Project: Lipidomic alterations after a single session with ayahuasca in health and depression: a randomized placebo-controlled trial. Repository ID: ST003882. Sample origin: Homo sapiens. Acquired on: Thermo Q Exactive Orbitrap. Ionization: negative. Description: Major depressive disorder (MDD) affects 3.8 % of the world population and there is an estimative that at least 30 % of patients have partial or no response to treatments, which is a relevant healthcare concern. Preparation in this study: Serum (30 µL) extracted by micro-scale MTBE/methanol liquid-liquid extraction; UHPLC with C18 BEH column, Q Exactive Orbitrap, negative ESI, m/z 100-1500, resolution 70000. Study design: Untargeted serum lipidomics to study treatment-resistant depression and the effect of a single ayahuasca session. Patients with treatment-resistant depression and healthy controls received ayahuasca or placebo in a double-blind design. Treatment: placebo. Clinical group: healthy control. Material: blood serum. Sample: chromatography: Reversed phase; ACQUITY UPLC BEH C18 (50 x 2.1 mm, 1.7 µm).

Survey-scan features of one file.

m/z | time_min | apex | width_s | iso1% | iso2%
117.056 | 13.57 | 1.8e5 | 24 | - | -
429.213 | 13.57 | 1.8e5 | 11 | - | -
287.114 | 13.57 | 1.5e5 | 7 | - | -
622.345 | 13.57 | 1.4e5 | 7 | - | -
333.192 | 13.57 | 1.1e5 | 4 | - | -
221.999 | 13.58 | 3.7e5 | 23 | - | -
898.580 | 13.58 | 2.2e5 | 24 | - | -
457.245 | 13.58 | 1.2e5 | 7 | - | -
470.282 | 13.60 | 2.1e5 | 3 | - | -
468.307 | 13.60 | 1.5e5 | 12 | - | -
437.195 | 13.60 | 1.2e5 | 4 | - | -
283.155 | 13.61 | 9.7e4 | 16 | - | -
371.207 | 13.62 | 1.5e5 | 6 | - | -
229.108 | 13.62 | 1.4e5 | 16 | - | -
136.863 | 13.63 | 4.7e5 | 11 | - | -
125.900 | 13.63 | 3.2e5 | 7 | - | -
541.324 | 13.63 | 3.1e5 | 8 | - | -
433.244 | 13.63 | 2.3e5 | 8 | - | -
375.239 | 13.63 | 1.9e5 | 12 | - | -
860.994 | 13.63 | 1.9e5 | 7 | - | -
255.124 | 13.63 | 1.7e5 | 6 | - | -
305.161 | 13.63 | 1.2e5 | 4 | - | -
282.252 | 13.63 | 1.2e5 | 6 | - | -
385.002 | 13.64 | 1.7e5 | 4 | - | -
327.254 | 13.64 | 1.3e5 | 6 | - | -
359.084 | 13.64 | 1.1e5 | 7 | - | -
317.197 | 13.66 | 2.0e5 | 15 | - | -
227.035 | 13.66 | 1.4e5 | 5 | - | -
303.145 | 13.66 | 1.2e5 | 6 | - | -
899.583 | 13.67 | 1.6e5 | 13 | - | -
189.007 | 13.67 | 1.5e5 | 7 | - | -
606.986 | 13.68 | 1.3e5 | 5 | - | -
682.011 | 13.69 | 1.1e5 | 5 | - | -
345.228 | 13.69 | 7.6e4 | 4 | - | -
141.023 | 13.71 | 3.6e5 | 9 | - | -
141.011 | 13.71 | 1.7e5 | 5 | - | -
141.062 | 13.71 | 1.7e5 | 8 | - | -
127.897 | 13.71 | 1.6e5 | 18 | - | -
218.043 | 13.71 | 1.5e5 | 10 | - | -
167.071 | 13.71 | 1.2e5 | 14 | - | -
283.228 | 13.71 | 9.5e4 | 9 | - | -
264.946 | 13.72 | 4.2e5 | 20 | - | -
125.900 | 13.72 | 3.2e5 | 7 | - | -
171.027 | 13.72 | 2.0e5 | 4 | - | -
627.018 | 13.72 | 1.6e5 | 8 | - | -
371.171 | 13.72 | 1.3e5 | 9 | - | -
197.020 | 13.72 | 1.2e5 | 6 | - | -
174.002 | 13.73 | 2.8e5 | 4 | - | -
140.973 | 13.73 | 1.6e5 | 10 | - | -
212.129 | 13.73 | 9.6e4 | 14 | - | -
375.166 | 13.73 | 8.1e4 | 11 | - | -
213.077 | 13.73 | 7.7e4 | 6 | - | -
247.014 | 13.74 | 2.3e5 | 9 | - | -
311.223 | 13.74 | 8.1e4 | 9 | - | -
352.917 | 13.75 | 3.1e5 | 6 | - | -
440.938 | 13.75 | 1.6e5 | 4 | - | -
516.923 | 13.75 | 1.6e5 | 4 | - | -
311.259 | 13.75 | 1.0e5 | 10 | - | -
434.932 | 13.75 | 9.2e4 | 7 | - | -
209.004 | 13.75 | 8.0e4 | 4 | - | -
358.935 | 13.77 | 3.9e5 | 4 | - | -
117.019 | 13.77 | 2.7e5 | 6 | - | -
674.913 | 13.77 | 9.6e4 | 3 | - | -
200.945 | 13.78 | 4.9e5 | 7 | - | -
434.920 | 13.78 | 2.3e5 | 6 | - | -
125.900 | 13.78 | 2.3e5 | 6 | - | -
282.949 | 13.78 | 2.1e5 | 6 | - | -
178.951 | 13.78 | 1.7e5 | 4 | - | -
216.910 | 13.78 | 1.1e5 | 5 | - | -
230.028 | 13.78 | 9.1e4 | 7 | - | -
231.036 | 13.78 | 8.5e4 | 8 | - | -
178.963 | 13.79 | 3.0e5 | 8 | - | -
221.800 | 13.79 | 1.7e5 | 16 | - | -
467.304 | 13.79 | 1.2e5 | 3 | - | -
214.833 | 13.79 | 1.1e5 | 6 | - | -
256.946 | 13.79 | 8.7e4 | 7 | - | -
223.798 | 13.80 | 2.5e5 | 10 | - | -
148.970 | 13.80 | 1.7e5 | 11 | - | -
147.963 | 13.80 | 9.4e4 | 8 | - | -
294.180 | 13.82 | 9.1e4 | 9 | - | -
275.114 | 13.85 | 9.2e4 | 7 | - | -
345.156 | 13.85 | 8.8e4 | 8 | - | -
467.311 | 13.87 | 7.6e4 | 4 | - | -
412.896 | 13.88 | 8.3e4 | 7 | - | -
213.077 | 13.92 | 7.7e4 | 6 | - | -
